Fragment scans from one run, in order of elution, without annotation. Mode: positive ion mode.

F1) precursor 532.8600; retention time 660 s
|mz|I|
|-----|-----|
|166.089|11|
|177.109|13|
|188.101|21|
|333.190|11|
|421.239|10|
|525.289|13|
|532.861|100|

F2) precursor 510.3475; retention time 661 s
|mz|I|
|-----|-----|
|133.085|7|
|144.077|12|
|177.112|7|
|311.295|5|
|333.182|7|
|377.212|6|
|421.245|4|
|437.235|4|
|481.267|4|
|510.346|100|

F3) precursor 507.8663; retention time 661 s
|mz|I|
|-----|-----|
|133.085|67|
|144.076|55|
|166.088|30|
|177.111|100|
|188.105|52|
|287.156|22|
|333.184|27|
|377.220|26|
|421.246|22|
|481.265|38|
|485.336|22|

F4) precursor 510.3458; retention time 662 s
|mz|I|
|-----|-----|
|133.086|6|
|144.076|12|
|166.092|4|
|177.114|6|
|210.115|4|
|311.295|4|
|377.212|5|
|419.212|4|
|481.257|5|
|508.552|3|
|510.346|100|

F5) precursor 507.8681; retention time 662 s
|mz|I|
|-----|-----|
|133.086|90|
|144.077|61|
|166.090|49|
|177.110|100|
|178.113|41|
|188.099|61|
|333.186|33|
|377.218|45|
|421.243|69|
|463.257|47|
|471.345|35|
|481.262|82|

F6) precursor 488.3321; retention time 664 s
|mz|I|
|-----|-----|
|177.111|11|
|481.268|15|
|488.334|100|

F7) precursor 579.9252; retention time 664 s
|mz|I|
|-----|-----|
|115.111|34|
|173.153|100|
|175.133|35|
|231.195|66|
|387.268|30|
|429.285|31|

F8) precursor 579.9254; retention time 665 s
|mz|I|
|-----|-----|
|115.108|54|
|117.089|35|
|173.152|100|
|175.134|52|
|231.191|34|
|311.221|28|
|331.207|29|
|389.246|25|
|427.292|45|
|445.309|25|
|545.377|29|
|563.377|27|

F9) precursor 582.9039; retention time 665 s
|mz|I|
|-----|-----|
|173.153|5|
|174.155|3|
|371.240|4|
|487.322|3|
|582.903|100|

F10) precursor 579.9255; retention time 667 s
|mz|I|
|-----|-----|
|115.110|36|
|117.090|19|
|173.153|100|
|174.156|22|
|185.130|14|
|231.199|12|
|233.177|8|
|289.241|10|
|291.214|8|
|311.220|15|
|349.252|9|
|369.261|11|
|371.241|14|
|389.251|11|
|427.302|9|
|429.285|17|
|447.291|12|
|485.343|8|
|487.332|8|
|561.393|7|
|563.370|11|
|564.371|12|

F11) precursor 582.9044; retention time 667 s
|mz|I|
|-----|-----|
|115.108|3|
|117.089|2|
|173.152|6|
|231.193|2|
|369.263|2|
|371.243|2|
|429.287|1|
|446.325|1|
|485.345|1|
|582.904|100|

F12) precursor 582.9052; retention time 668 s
|mz|I|
|-----|-----|
|115.112|2|
|116.115|1|
|117.090|1|
|173.153|4|
|174.159|1|
|231.199|1|
|369.261|1|
|370.265|1|
|371.234|2|
|372.243|1|
|387.280|1|
|389.252|1|
|445.316|1|
|487.329|1|
|504.346|1|
|543.395|1|
|561.387|1|
|563.375|1|
|564.372|1|
|580.409|1|
|582.905|100|

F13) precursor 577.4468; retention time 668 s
|mz|I|
|-----|-----|
|115.111|37|
|117.088|31|
|173.153|100|
|174.157|10|
|175.134|23|
|185.133|12|
|231.192|28|
|233.175|19|
|289.236|15|
|311.219|22|
|313.196|9|
|371.241|9|
|387.272|9|
|389.252|11|
|429.280|20|
|445.312|22|
|487.325|8|
|503.352|11|
|505.339|8|
|563.374|9|

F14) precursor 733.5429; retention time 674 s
|mz|I|
|-----|-----|
|733.542|100|

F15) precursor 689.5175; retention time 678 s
|mz|I|
|-----|-----|
|689.518|100|
|689.642|1|

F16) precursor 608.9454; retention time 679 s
|mz|I|
|-----|-----|
|115.110|25|
|117.089|24|
|173.153|100|
|174.156|24|
|185.132|24|
|214.154|25|
|231.195|29|
|233.176|31|
|369.256|32|
|445.312|25|
|487.324|24|

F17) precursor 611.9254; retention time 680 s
|mz|I|
|-----|-----|
|173.154|6|
|185.135|2|
|231.197|3|
|369.257|2|
|611.925|100|

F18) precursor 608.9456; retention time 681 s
|mz|I|
|-----|-----|
|115.111|27|
|117.090|22|
|173.152|100|
|174.156|25|
|175.133|10|
|185.132|9|
|214.153|17|
|231.194|22|
|232.200|9|
|233.173|15|
|311.222|14|
|313.201|11|
|347.273|9|
|371.236|12|
|427.301|9|
|429.278|10|
|445.311|8|
|447.301|10|
|487.328|13|
|545.357|12|
|559.380|9|
|601.425|8|

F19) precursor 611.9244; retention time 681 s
|mz|I|
|-----|-----|
|115.110|2|
|117.091|1|
|173.152|5|
|174.156|2|
|185.132|2|
|231.197|2|
|369.265|2|
|370.264|1|
|389.250|1|
|427.307|1|
|429.282|2|
|487.336|1|
|611.925|100|

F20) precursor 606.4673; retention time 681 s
|mz|I|
|-----|-----|
|115.111|14|
|116.116|9|
|117.089|11|
|157.121|7|
|173.153|75|
|175.131|8|
|176.136|7|
|185.131|5|
|231.197|14|
|233.170|7|
|289.239|6|
|311.214|8|
|313.200|6|
|369.261|10|
|371.238|7|
|427.305|7|
|429.282|12|
|445.314|9|
|601.425|7|
|602.462|13|
|603.471|100|
|604.475|46|

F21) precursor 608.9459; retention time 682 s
|mz|I|
|-----|-----|
|115.111|36|
|117.093|28|
|173.153|100|
|174.158|26|
|175.133|22|
|185.132|17|
|214.157|12|
|231.195|21|
|233.176|20|
|311.219|17|
|347.281|12|
|369.259|16|
|371.235|26|
|372.239|12|
|387.272|13|
|427.302|12|
|429.288|21|
|447.290|12|
|485.346|15|
|503.358|11|
|561.397|11|
|601.426|11|

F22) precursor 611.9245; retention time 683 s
|mz|I|
|-----|-----|
|115.111|1|
|117.090|1|
|173.154|5|
|174.157|1|
|185.134|2|
|231.195|1|
|311.221|1|
|313.199|2|
|329.225|1|
|369.258|1|
|371.238|1|
|372.237|1|
|427.302|1|
|429.278|1|
|430.283|1|
|487.323|1|
|543.380|1|
|611.925|100|

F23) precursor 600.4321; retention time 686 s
|mz|I|
|-----|-----|
|115.074|12|
|115.111|16|
|117.089|18|
|159.135|9|
|173.153|100|
|174.154|30|
|175.133|16|
|231.195|33|
|233.178|13|
|311.219|23|
|313.197|10|
|369.264|12|
|371.242|11|
|387.266|10|
|427.308|13|
|429.284|15|
|445.312|25|
|485.349|8|
|487.320|10|
|503.350|11|
|543.389|15|
|545.366|9|

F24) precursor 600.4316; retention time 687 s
|mz|I|
|-----|-----|
|115.110|16|
|117.090|33|
|173.152|100|
|175.128|17|
|231.194|28|
|311.220|18|
|369.260|25|
|371.241|21|
|427.301|27|
|429.283|24|
|445.314|14|
|487.325|17|
|543.379|20|
|559.382|17|
|561.393|17|

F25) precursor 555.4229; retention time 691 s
|mz|I|
|-----|-----|
|199.166|3|
|250.252|4|
|309.279|4|
|555.423|100|

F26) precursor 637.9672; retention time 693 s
|mz|I|
|-----|-----|
|115.110|36|
|173.154|100|
|177.110|25|
|185.133|31|
|233.177|42|
|289.239|25|
|515.390|38|
|516.397|29|

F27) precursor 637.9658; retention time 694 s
|mz|I|
|-----|-----|
|115.112|51|
|117.091|39|
|173.152|100|
|174.153|49|
|175.134|24|
|185.131|19|
|231.194|33|
|291.217|17|
|311.218|25|
|369.257|18|
|371.246|22|
|427.304|17|
|485.349|17|
|487.320|25|
|515.390|72|
|516.395|38|
|621.417|22|
|635.413|36|

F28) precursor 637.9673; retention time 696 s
|mz|I|
|-----|-----|
|115.111|28|
|117.090|20|
|173.153|100|
|174.157|13|
|175.133|8|
|185.132|19|
|214.155|19|
|231.196|29|
|233.174|11|
|243.172|8|
|289.240|11|
|311.217|12|
|347.278|9|
|369.260|15|
|371.238|16|
|387.272|11|
|429.285|26|
|487.323|9|
|515.391|24|
|516.400|11|
|543.391|11|
|602.431|8|

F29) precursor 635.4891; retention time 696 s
|mz|I|
|-----|-----|
|115.112|40|
|117.090|27|
|173.153|100|
|174.154|15|
|175.131|19|
|214.154|11|
|231.194|31|
|232.199|7|
|233.175|11|
|255.158|8|
|289.237|7|
|311.218|13|
|371.242|16|
|387.273|17|
|427.306|7|
|429.282|14|
|430.286|7|
|487.321|10|
|515.391|25|
|516.393|9|
|543.397|7|
|633.468|7|

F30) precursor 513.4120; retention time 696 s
|mz|I|
|-----|-----|
|511.397|100|
|513.410|41|

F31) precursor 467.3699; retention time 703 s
|mz|I|
|-----|-----|
|467.371|100|

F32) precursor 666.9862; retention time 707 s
|mz|I|
|-----|-----|
|115.109|100|
|173.154|77|
|175.129|50|
|371.247|54|

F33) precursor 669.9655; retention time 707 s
|mz|I|
|-----|-----|
|173.150|11|
|174.159|8|
|185.137|6|
|669.965|100|

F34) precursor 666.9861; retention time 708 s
|mz|I|
|-----|-----|
|115.111|44|
|117.089|33|
|173.154|100|
|174.151|25|
|231.196|31|
|232.201|19|
|233.173|32|
|429.282|37|
|485.344|21|
|487.327|25|
|543.378|21|

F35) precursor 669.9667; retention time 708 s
|mz|I|
|-----|-----|
|115.112|3|
|173.155|5|
|487.318|3|
|545.372|3|
|669.967|100|

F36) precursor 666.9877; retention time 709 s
|mz|I|
|-----|-----|
|115.111|16|
|117.091|21|
|159.139|7|
|173.153|100|
|174.158|9|
|175.133|18|
|185.133|19|
|197.115|13|
|231.198|27|
|289.241|20|
|311.223|8|
|369.263|14|
|371.241|11|
|427.298|7|
|429.282|16|
|445.318|12|
|485.348|7|
|487.334|9|
|505.340|11|
|563.379|7|
|621.427|9|
|661.456|9|

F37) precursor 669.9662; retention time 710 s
|mz|I|
|-----|-----|
|115.110|3|
|117.091|1|
|173.152|7|
|185.131|2|
|231.191|2|
|311.221|1|
|371.241|2|
|429.283|2|
|445.312|1|
|487.325|1|
|543.371|1|
|601.424|1|
|659.482|1|
|669.966|100|

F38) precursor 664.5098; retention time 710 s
|mz|I|
|-----|-----|
|115.111|29|
|117.089|16|
|157.122|6|
|173.153|100|
|174.157|13|
|175.132|19|
|185.132|12|
|214.154|14|
|231.194|22|
|233.178|16|
|255.158|7|
|289.238|8|
|311.217|8|
|370.263|6|
|371.239|10|
|387.270|10|
|427.299|7|
|429.280|9|
|445.306|6|
|543.375|6|
|601.424|7|
|621.415|9|

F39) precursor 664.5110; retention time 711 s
|mz|I|
|-----|-----|
|115.111|28|
|117.090|31|
|173.154|100|
|174.157|16|
|175.134|17|
|185.134|18|
|214.154|10|
|231.196|29|
|233.175|11|
|243.175|6|
|255.164|7|
|289.240|6|
|311.218|7|
|369.262|8|
|371.243|10|
|387.271|7|
|427.303|6|
|429.281|12|
|445.314|7|
|543.388|9|
|601.423|9|
|621.411|8|

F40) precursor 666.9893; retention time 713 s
|mz|I|
|-----|-----|
|115.111|21|
|117.090|25|
|173.153|100|
|174.156|17|
|175.134|7|
|185.134|12|
|214.155|16|
|231.196|23|
|233.173|15|
|255.160|7|
|289.239|9|
|311.217|10|
|313.198|8|
|369.264|13|
|371.240|11|
|387.265|10|
|429.282|15|
|445.315|9|
|485.348|8|
|487.323|6|
|601.435|8|
|621.429|7|

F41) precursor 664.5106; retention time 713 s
|mz|I|
|-----|-----|
|115.111|31|
|116.112|6|
|117.091|16|
|173.154|100|
|174.157|11|
|175.133|13|
|185.136|8|
|214.156|9|
|231.195|23|
|233.176|10|
|289.239|6|
|311.220|7|
|313.199|8|
|369.265|7|
|371.242|9|
|387.275|6|
|429.280|9|
|445.316|6|
|485.347|8|
|487.322|8|
|503.347|6|
|545.368|6|

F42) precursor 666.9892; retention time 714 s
|mz|I|
|-----|-----|
|115.111|31|
|117.090|19|
|173.154|100|
|174.156|13|
|175.131|8|
|185.133|16|
|214.154|8|
|231.195|26|
|233.175|11|
|311.219|8|
|369.264|9|
|371.242|8|
|387.274|7|
|427.305|8|
|429.284|12|
|485.344|6|
|487.327|8|
|503.355|6|
|543.384|9|
|563.377|6|
|621.427|9|
|659.463|7|

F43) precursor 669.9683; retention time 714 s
|mz|I|
|-----|-----|
|115.111|3|
|117.092|1|
|173.153|7|
|174.155|1|
|185.135|1|
|214.155|1|
|231.195|2|
|289.237|1|
|311.219|1|
|369.262|1|
|371.237|1|
|387.267|1|
|427.308|1|
|429.282|2|
|485.349|1|
|487.320|1|
|545.374|1|
|563.386|1|
|619.431|1|
|669.968|100|

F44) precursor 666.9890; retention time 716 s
|mz|I|
|-----|-----|
|115.110|44|
|117.089|21|
|157.118|7|
|173.154|100|
|174.156|22|
|175.133|13|
|185.133|12|
|214.153|11|
|231.195|22|
|233.176|13|
|289.236|10|
|311.220|12|
|369.260|15|
|371.241|19|
|387.271|9|
|427.305|10|
|429.282|18|
|445.318|8|
|487.325|7|
|543.384|8|
|563.376|7|
|621.421|7|

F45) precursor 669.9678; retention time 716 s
|mz|I|
|-----|-----|
|101.096|1|
|115.111|3|
|173.154|6|
|174.156|1|
|185.134|2|
|214.152|1|
|231.194|2|
|232.199|1|
|255.157|1|
|311.219|1|
|369.262|1|
|371.241|1|
|387.266|1|
|427.303|1|
|430.289|1|
|485.350|1|
|487.318|1|
|543.390|1|
|545.366|1|
|563.380|1|
|618.421|1|
|669.967|100|

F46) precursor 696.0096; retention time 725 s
|mz|I|
|-----|-----|
|115.109|47|
|117.090|21|
|173.152|100|
|185.128|14|
|214.154|29|
|231.195|27|
|429.283|24|
|445.305|13|
|601.435|13|

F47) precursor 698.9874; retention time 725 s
|mz|I|
|-----|-----|
|115.111|3|
|117.089|4|
|173.153|13|
|214.154|4|
|231.194|7|
|369.263|3|
|429.286|3|
|698.988|100|

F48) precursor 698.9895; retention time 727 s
|mz|I|
|-----|-----|
|115.111|3|
|117.087|2|
|173.154|13|
|174.156|2|
|175.134|2|
|185.136|2|
|214.158|2|
|231.195|2|
|243.177|2|
|311.219|2|
|369.263|3|
|387.275|1|
|427.306|2|
|543.394|2|
|698.990|100|

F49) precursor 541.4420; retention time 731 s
|mz|I|
|-----|-----|
|283.266|6|
|539.424|59|
|541.444|100|

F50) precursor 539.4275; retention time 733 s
|mz|I|
|-----|-----|
|283.267|4|
|539.426|100|

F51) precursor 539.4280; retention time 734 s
|mz|I|
|-----|-----|
|282.277|4|
|539.427|100|

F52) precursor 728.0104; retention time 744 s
|mz|I|
|-----|-----|
|115.109|7|
|117.092|4|
|173.155|11|
|185.134|5|
|231.194|4|
|369.275|3|
|427.301|3|
|728.011|100|

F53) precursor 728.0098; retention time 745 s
|mz|I|
|-----|-----|
|115.111|3|
|173.154|9|
|174.158|5|
|185.137|5|
|214.156|4|
|311.219|3|
|369.266|4|
|371.240|4|
|445.317|3|
|601.415|3|
|728.009|100|

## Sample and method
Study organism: Homo sapiens
Acquired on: maXis
Material: child mattress dust
Health: no asthma
Title: Mattress Dust
Tags: asthma
Repository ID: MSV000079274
